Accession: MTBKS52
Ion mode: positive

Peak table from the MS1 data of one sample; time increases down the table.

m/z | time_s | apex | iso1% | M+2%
101.045 | 324 | 7.3e0 | - | -
130.004 | 325 | 1.0e1 | - | -
130.971 | 326 | 9.0e1 | - | -
520.238 | 326 | 5.4e1 | - | -
110.020 | 326 | 3.1e1 | - | -
119.059 | 326 | 8.1e0 | - | -
143.043 | 327 | 1.4e1 | - | -
117.941 | 327 | 9.1e0 | - | -
111.982 | 329 | 1.6e1 | - | -
139.023 | 329 | 9.1e0 | - | -
110.028 | 329 | 2.4e1 | - | -
171.995 | 329 | 2.1e1 | - | -
102.019 | 329 | 1.4e1 | - | -
113.966 | 330 | 3.8e1 | - | -
441.207 | 330 | 1.1e1 | - | -
275.893 | 330 | 7.1e0 | - | -
141.963 | 330 | 5.2e1 | - | -
112.963 | 330 | 6.1e0 | - | -
182.997 | 331 | 2.1e1 | - | -
172.000 | 332 | 2.4e1 | - | -
145.935 | 334 | 1.3e1 | - | -
143.981 | 334 | 1.1e1 | - | -
100.509 | 334 | 2.0e1 | - | -
595.287 | 335 | 4.0e1 | - | -
145.961 | 335 | 7.1e0 | - | -
143.954 | 336 | 9.4e0 | - | -
130.970 | 337 | 9.8e1 | - | -
660.197 | 338 | 2.2e1 | - | -
681.166 | 338 | 7.6e0 | - | -
100.513 | 339 | 2.1e1 | - | -
155.008 | 339 | 1.8e1 | - | -
236.941 | 340 | 1.3e1 | - | -
101.046 | 340 | 7.3e0 | - | -
567.176 | 341 | 7.3e1 | - | -
711.194 | 342 | 4.2e1 | - | -
169.983 | 343 | 1.9e1 | - | -
102.026 | 343 | 1.2e1 | - | -
159.988 | 343 | 6.8e0 | - | -
140.986 | 344 | 5.1e0 | - | -
171.999 | 345 | 3.0e1 | - | -
